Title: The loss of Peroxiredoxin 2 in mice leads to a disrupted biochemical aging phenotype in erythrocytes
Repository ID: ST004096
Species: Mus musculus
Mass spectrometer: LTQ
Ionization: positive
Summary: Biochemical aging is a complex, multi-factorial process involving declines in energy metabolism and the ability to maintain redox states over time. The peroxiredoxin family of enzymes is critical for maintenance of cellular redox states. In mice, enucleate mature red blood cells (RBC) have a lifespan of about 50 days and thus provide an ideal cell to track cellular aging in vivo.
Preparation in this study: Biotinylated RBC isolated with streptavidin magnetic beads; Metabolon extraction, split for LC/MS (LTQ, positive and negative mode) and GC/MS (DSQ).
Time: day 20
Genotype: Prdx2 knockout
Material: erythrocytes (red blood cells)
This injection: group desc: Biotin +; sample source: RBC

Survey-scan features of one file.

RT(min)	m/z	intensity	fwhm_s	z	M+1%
5.82	821.5	2.7e4	7	-	-
5.82	734.2	1.8e4	3	-	-
5.82	673.1	1.4e4	2	-	-
5.82	319.3	1.2e4	7	-	-
5.82	829.1	1.1e4	4	-	-
5.82	858.8	9.7e3	5	-	-
5.82	723.5	9.1e3	4	-	-
5.83	502.0	2.0e4	5	-	-
5.83	220.2	1.8e4	6	-	-
5.83	604.6	1.7e4	2	-	-
5.83	711.6	1.3e4	2	-	-
5.83	686.5	1.2e4	3	-	-
5.83	647.3	1.0e4	4	-	-
5.83	855.7	9.9e3	2	-	-
5.83	412.5	2.7e4	6	-	-
5.83	409.6	2.6e4	2	-	-
5.83	689.9	1.1e4	3	-	-
5.83	119.0	9.1e3	7	-	-
5.84	205.1	5.5e4	26	-	-
5.84	369.4	4.2e4	4	-	-
5.84	375.4	2.8e4	6	-	-
5.84	194.3	1.9e4	9	-	-
5.84	265.3	9.7e3	11	-	-
5.84	864.7	7.0e3	4	-	-
5.85	899.9	3.2e4	3	1	48
5.85	830.1	2.4e4	4	-	-
5.85	667.4	1.8e4	6	1	65
5.85	886.2	1.8e4	3	-	-
5.85	273.2	1.7e4	3	-	-
5.85	270.2	1.3e4	4	-	-
5.85	895.3	1.2e4	5	-	-
5.85	630.5	1.0e4	5	-	-
5.85	118.3	8.5e3	3	-	-
5.85	986.6	8.3e3	4	-	-
5.86	898.2	3.1e4	4	-	-
5.86	882.5	2.8e4	3	1	74
5.86	375.3	2.7e4	7	-	-
5.86	877.7	2.3e4	5	-	-
5.86	598.5	2.0e4	2	-	-
5.86	213.1	1.9e4	5	-	-
5.86	337.1	1.9e4	5	-	-
5.86	888.7	1.7e4	3	-	-
5.86	876.4	1.7e4	10	-	-
5.86	446.2	1.2e4	3	-	-
5.86	214.2	1.2e4	5	-	-
5.86	282.3	1.2e4	3	-	-
5.86	918.2	1.0e4	5	-	-
5.86	700.3	8.9e3	3	-	-
5.86	284.4	6.4e4	2	-	-
5.86	373.9	5.2e4	2	-	-
5.86	149.0	3.8e4	14	-	-
5.86	900.3	3.4e4	4	1	45
5.86	410.1	3.4e4	6	-	-
5.86	646.3	3.0e4	4	-	-
5.86	377.3	2.9e4	4	-	-
5.86	554.4	2.3e4	2	-	-
5.86	814.5	2.2e4	5	1	67
5.86	606.1	1.9e4	4	-	-
5.86	177.1	1.8e4	5	-	-
5.86	298.3	1.8e4	4	-	-
5.86	239.2	1.8e4	4	-	-
5.86	664.3	1.8e4	3	-	-
5.86	218.2	1.7e4	9	-	-
5.86	379.3	1.6e4	9	-	-
5.86	216.2	1.6e4	11	-	-
5.86	850.8	1.6e4	5	-	-
5.86	648.2	1.6e4	4	-	-
5.86	649.4	1.4e4	4	-	-
5.86	289.2	1.3e4	6	-	-
5.86	190.1	1.3e4	3	-	-
5.86	358.3	1.2e4	5	-	-
5.86	903.8	9.9e3	3	-	-
5.86	286.2	9.6e3	5	-	-
5.86	566.3	9.3e3	3	-	-
5.86	571.7	9.2e3	3	-	-
5.86	249.3	8.5e3	6	-	-
5.87	867.7	4.8e4	3	1	70
5.87	601.5	4.6e4	1	-	-
5.87	898.5	3.5e4	2	-	-
5.87	926.7	3.4e4	4	-	-
5.87	604.4	2.8e4	2	1	58
5.87	822.5	2.6e4	8	-	-
5.87	816.4	2.5e4	2	-	-
5.87	437.2	2.1e4	6	-	-
5.87	285.3	2.1e4	6	-	-
5.87	376.2	2.1e4	4	-	-
5.87	756.6	2.1e4	5	-	-
5.87	860.6	2.1e4	6	-	-
5.87	427.3	1.9e4	2	-	-
5.87	848.4	1.7e4	4	-	-
5.87	459.3	1.7e4	3	-	-
5.87	425.4	1.7e4	5	-	-
5.87	754.6	1.7e4	5	-	-
5.87	235.2	1.5e4	5	-	-
5.87	250.3	1.4e4	3	-	-
5.87	680.4	1.3e4	7	-	-
5.87	840.5	1.3e4	9	-	-
5.87	591.5	1.3e4	3	-	-
5.87	748.3	1.3e4	3	-	-
5.87	522.4	1.1e4	3	-	-
5.87	457.3	1.1e4	4	-	-
5.87	920.1	8.1e3	4	-	-
5.87	706.5	7.8e3	3	-	-
5.87	461.4	7.7e3	8	-	-
5.87	116.2	7.1e3	10	-	-
5.88	453.9	4.8e4	6	-	-
5.88	441.3	4.6e4	3	-	-
5.88	579.5	3.4e4	2	-	-
5.88	770.5	3.4e4	8	-	-
5.88	409.3	2.7e4	5	-	-
5.88	625.4	2.6e4	3	-	-
5.88	697.9	2.5e4	3	-	-
5.88	381.3	2.1e4	7	-	-
5.88	766.5	1.6e4	4	-	-
5.88	582.5	1.4e4	3	-	-
5.88	887.0	1.3e4	2	-	-
5.88	663.3	1.3e4	5	-	-
5.88	842.4	1.3e4	2	-	-
5.88	309.3	1.0e4	6	-	-
5.88	238.2	7.9e3	11	-	-
5.88	679.3	7.5e3	4	-	-
5.88	447.4	7.2e3	3	-	-
5.88	535.4	3.9e4	2	-	-
5.88	477.9	3.9e4	7	-	-
5.88	557.4	3.8e4	3	1	47
5.88	675.5	2.9e4	3	1	66
5.88	466.2	2.7e4	3	-	-
5.88	208.2	2.4e4	11	-	-
5.88	792.5	2.3e4	7	1	70
5.88	476.5	2.0e4	5	-	-
5.88	859.6	1.7e4	11	-	-
5.88	262.1	1.5e4	7	-	-
5.88	237.2	1.4e4	4	-	-
5.88	862.5	1.3e4	7	-	-
5.88	894.4	1.2e4	7	-	-
5.88	845.5	1.2e4	7	-	-
5.88	540.9	1.2e4	2	-	-
5.88	879.5	1.1e4	6	-	-
5.88	752.5	1.0e4	3	-	-
5.88	105.1	8.9e3	7	-	-
5.88	887.4	8.7e3	3	-	-
5.89	503.4	4.3e4	3	1	44
5.89	510.2	3.7e4	3	1	45
5.89	519.6	3.4e4	4	-	-
5.89	332.2	2.1e4	6	-	-
5.89	434.3	2.1e4	8	-	-
5.89	432.3	2.0e4	2	-	-
5.89	890.1	1.7e4	7	-	-
5.89	617.6	1.1e4	3	-	-
5.89	689.5	1.1e4	4	-	-
5.89	562.4	7.0e3	4	-	-
5.90	491.7	5.5e4	1	-	-
5.90	830.8	5.1e4	2	-	-
5.90	794.6	4.9e4	4	-	-
5.90	421.4	4.2e4	2	-	-
5.90	674.8	2.4e4	4	-	-
5.90	718.4	2.0e4	2	-	-
5.90	536.1	1.6e4	6	-	-
5.90	247.2	1.6e4	7	-	-
5.90	287.2	1.5e4	7	-	-
5.90	230.2	1.4e4	10	-	-
5.90	319.5	1.0e4	7	-	-
5.90	507.6	8.5e3	2	-	-
5.90	818.5	5.3e4	3	1	51
5.90	623.9	5.1e4	4	-	-
5.90	436.1	5.1e4	3	-	-
5.90	824.6	3.9e4	4	-	-
5.90	513.4	3.7e4	2	1	40
5.90	404.2	3.4e4	3	-	-
5.90	867.3	2.4e4	2	-	-
5.90	464.2	2.4e4	3	-	-
5.90	310.3	1.9e4	5	-	-
5.90	817.5	1.9e4	4	-	-
5.90	378.4	1.6e4	4	-	-
5.90	416.3	1.6e4	8	-	-
5.90	261.2	1.3e4	5	-	-
5.90	722.5	1.2e4	3	-	-
5.90	493.2	1.2e4	2	-	-
5.90	334.3	1.1e4	9	-	-
5.90	336.2	1.1e4	4	-	-
5.90	221.1	1.1e4	5	-	-
5.90	678.9	1.0e4	4	-	-
5.90	443.3	8.8e3	4	-	-
5.91	384.3	5.6e4	3	-	-
5.91	491.4	5.3e4	2	-	-
5.91	777.6	4.4e4	3	-	-
5.91	383.4	4.0e4	9	-	-
5.91	387.4	3.9e4	3	-	-
5.91	778.5	3.9e4	2	-	-
5.91	402.4	3.2e4	6	-	-
5.91	492.5	3.0e4	3	-	-
5.91	643.2	2.4e4	5	-	-
5.91	148.4	1.6e4	5	-	-
5.91	841.3	1.6e4	4	-	-
5.91	704.6	1.4e4	4	-	-
5.91	720.0	1.4e4	6	-	-
5.91	274.2	1.2e4	14	-	-
5.91	846.5	1.1e4	5	-	-
5.91	920.7	1.0e4	3	-	-
5.91	612.1	9.8e3	7	-	-
5.91	567.3	8.3e3	3	-	-
5.91	684.3	7.2e3	4	-	-
5.92	783.5	5.7e4	6	-	-
5.92	790.5	4.5e4	4	1	63
5.92	206.2	2.5e4	3	-	-
5.92	431.4	2.4e4	3	-	-
5.92	771.5	2.2e4	6	-	-
5.92	459.2	1.7e4	2	-	-
5.92	370.4	1.7e4	3	-	-
5.92	626.3	1.5e4	3	-	-
5.92	529.6	1.3e4	5	-	-
5.92	685.3	1.0e4	3	-	-
5.92	253.3	9.4e3	7	-	-
5.92	959.1	9.0e3	4	-	-
5.92	916.9	6.8e3	4	-	-
5.92	435.6	4.3e4	4	-	-
5.92	911.7	2.9e4	4	-	-
5.92	371.2	2.3e4	5	-	-
5.92	259.2	2.1e4	6	-	-
5.92	212.1	1.9e4	3	-	-
5.92	343.4	1.5e4	5	-	-
5.92	903.0	1.5e4	5	-	-
5.92	823.5	1.3e4	3	-	-
5.92	611.2	1.2e4	8	-	-
5.92	192.2	1.1e4	8	-	-
5.92	526.3	1.1e4	2	-	-
5.92	694.2	1.1e4	4	-	-
5.92	864.5	1.1e4	3	-	-
5.92	850.7	1.1e4	5	-	-
5.92	428.2	8.6e3	6	-	-
5.92	134.3	7.4e3	4	-	-
5.93	643.5	3.1e4	3	-	-
5.93	782.5	3.0e4	7	-	-
5.93	856.3	3.0e4	10	1	49
5.93	590.0	2.0e4	3	-	-
5.93	584.3	2.0e4	3	-	-
5.93	914.2	2.0e4	2	-	-
5.93	773.5	2.0e4	4	-	-
5.93	258.2	1.9e4	2	-	-
5.93	327.2	1.3e4	3	-	-
5.93	365.4	1.3e4	2	-	-
5.93	243.2	1.2e4	2	-	-
5.93	861.9	1.2e4	5	-	-
5.93	302.2	1.2e4	6	-	-
5.93	613.5	1.1e4	7	-	-
5.93	189.1	1.1e4	15	-	-
5.93	851.3	9.1e3	3	-	-
5.93	766.4	8.7e3	3	-	-
5.93	448.2	7.6e3	3	-	-
5.94	955.8	2.7e4	3	1	48
5.94	781.6	2.5e4	5	-	-
5.94	160.4	2.3e4	3	-	-
5.94	547.6	2.2e4	3	-	-
5.94	548.9	2.2e4	3	1	39
5.94	852.5	1.8e4	8	-	-
5.94	489.3	1.7e4	2	-	-
5.94	748.5	1.5e4	2	-	-
5.94	315.4	1.2e4	4	-	-
5.94	941.3	1.2e4	2	-	-
5.94	637.5	9.8e3	6	1	46
5.94	244.2	9.4e3	4	-	-
5.94	910.3	9.2e3	3	-	-
5.94	845.9	8.9e3	6	-	-
5.94	447.3	8.2e3	2	-	-
5.94	323.3	2.4e4	3	-	-
5.94	830.3	2.3e4	3	-	-
5.94	774.0	2.3e4	2	-	-
5.94	896.4	1.8e4	6	1	67
5.94	772.5	1.7e4	5	-	-
5.94	270.2	1.5e4	3	-	-
5.94	236.1	1.5e4	2	-	-
5.94	374.2	1.4e4	2	-	-
5.94	373.3	1.4e4	3	-	-
5.94	876.1	1.4e4	3	-	-
5.94	866.2	1.2e4	4	-	-
5.94	225.2	8.6e3	2	-	-
5.95	820.5	3.9e4	4	-	-
5.95	844.4	2.6e4	3	-	-
5.95	780.5	2.1e4	4	-	-
5.95	662.8	1.9e4	5	-	-
5.95	890.3	1.8e4	5	1	25
5.95	288.1	1.7e4	9	-	-
5.95	723.3	1.4e4	3	-	-
5.95	131.2	1.4e4	8	-	-
5.95	899.7	1.3e4	4	-	-
5.95	623.3	1.2e4	2	-	-
5.95	294.1	1.1e4	3	-	-
5.95	143.2	1.0e4	2	-	-
5.95	303.3	8.2e3	4	-	-
5.95	992.7	7.6e3	4	-	-
5.96	610.3	2.4e4	3	-	-
5.96	231.2	1.7e4	3	-	-
5.96	774.5	1.7e4	9	-	-
5.96	429.0	9.4e3	2	-	-
5.96	145.1	8.4e3	4	-	-
5.96	633.1	1.8e4	4	-	-
5.96	596.4	8.6e3	2	-	-
5.96	264.1	7.0e3	4	-	-
5.97	701.5	3.8e4	3	1	37
5.97	201.1	3.1e4	2	-	-
5.97	925.6	2.2e4	2	-	-
5.97	730.4	1.3e4	8	-	-
5.98	731.7	5.4e4	3	1	25
5.98	389.4	1.3e4	3	-	-
5.99	523.8	3.6e4	5	-	-
5.99	496.2	2.5e4	2	-	-
5.99	556.3	1.2e4	3	-	-
5.99	765.6	3.5e4	6	-	-
5.99	969.9	2.8e4	3	1	91
6.00	819.0	4.9e4	3	-	-
6.00	799.2	4.8e4	3	-	-
6.00	416.3	3.9e4	5	-	-
6.00	406.1	2.4e4	4	-	-
6.00	524.7	2.3e4	2	-	-
6.00	754.0	1.0e4	4	-	-
6.00	414.7	9.4e3	3	-	-
6.01	524.2	5.5e4	3	-	-
6.01	847.3	3.4e4	4	-	-
6.01	794.3	3.1e4	3	-	-
6.01	433.5	2.9e4	4	-	-
6.01	621.3	2.1e4	4	-	-
6.01	153.2	2.0e4	3	-	-
6.01	603.8	1.6e4	2	-	-
6.01	991.7	1.5e4	5	-	-
6.01	984.5	3.9e4	3	-	-
6.01	529.1	2.2e4	5	-	-
6.02	816.2	6.2e4	3	-	-
6.02	456.1	3.6e4	4	-	-
6.02	485.4	2.6e4	2	-	-
6.02	340.5	2.5e4	4	-	-
6.02	530.9	1.2e4	3	-	-
6.03	757.5	3.9e4	3	-	-
6.03	856.3	3.2e4	1	-	-
6.03	468.0	2.7e4	3	-	-
6.03	573.7	1.5e4	2	-	-
6.03	509.4	1.4e4	4	-	-
6.03	469.3	9.6e3	6	-	-
6.03	303.2	1.5e4	2	-	-
6.04	512.2	5.4e4	2	1	41
6.04	372.4	9.9e3	4	-	-
6.04	327.4	7.1e3	5	-	-
6.05	364.4	3.8e4	4	1	33
6.05	759.8	2.1e4	2	-	-
6.05	133.0	2.1e4	5	-	-
6.05	264.3	1.2e4	2	-	-
6.05	767.8	8.4e3	3	-	-
6.05	867.5	7.1e3	3	-	-
6.05	393.1	1.7e4	3	-	-
6.05	207.1	1.4e4	2	-	-
6.05	436.6	1.4e4	3	-	-
6.05	874.8	1.2e4	3	-	-
6.05	466.2	9.0e3	3	-	-
6.06	129.1	2.9e4	8	-	-
6.06	843.7	2.0e4	2	-	-
6.06	983.2	1.6e4	4	-	-
6.06	358.3	1.6e4	4	-	-
6.06	422.4	1.4e4	2	-	-
6.06	348.2	1.2e4	3	-	-
6.06	756.4	1.2e4	4	-	-
6.06	886.7	1.0e4	2	-	-
6.06	859.5	1.0e4	2	-	-
6.06	822.5	8.2e3	2	-	-
6.07	744.2	5.1e4	5	-	-
6.07	208.3	1.9e4	2	-	-
6.07	159.2	1.6e4	9	-	-
6.07	866.6	1.5e4	5	-	-
6.07	889.4	1.4e4	3	-	-
6.07	679.8	9.2e3	3	-	-
6.07	748.9	8.8e3	2	-	-
6.07	329.3	1.5e4	4	-	-
6.07	373.4	1.2e4	4	-	-
6.07	252.2	1.1e4	6	-	-
6.07	472.2	8.2e3	3	-	-
6.07	374.3	7.6e3	2	-	-
6.08	807.1	4.9e4	3	-	-
6.08	701.2	2.9e4	6	-	-
6.08	853.4	2.8e4	2	-	-
6.08	856.1	2.4e4	4	-	-
6.08	773.8	2.1e4	4	-	-
6.08	371.3	1.2e4	4	-	-
6.08	578.1	1.2e4	2	-	-
6.08	781.5	1.2e4	3	-	-
6.08	274.2	1.2e4	5	-	-
6.08	127.2	1.1e4	7	-	-
6.08	877.5	1.1e4	2	-	-
6.08	754.3	9.9e3	3	-	-
6.09	824.7	4.1e4	3	-	-
6.09	527.9	2.4e4	4	-	-
6.09	839.7	1.9e4	2	1	59
6.09	847.9	1.9e4	2	-	-
6.09	770.6	1.6e4	2	-	-
6.09	437.1	1.6e4	3	-	-
6.09	691.0	1.5e4	4	-	-
6.09	783.4	1.5e4	4	-	-
6.09	672.2	1.5e4	7	-	-
6.09	882.1	1.3e4	4	-	-
6.09	363.3	1.3e4	4	-	-
6.09	143.1	1.2e4	5	-	-
6.09	886.0	1.1e4	5	-	-
6.09	266.3	7.1e3	4	-	-
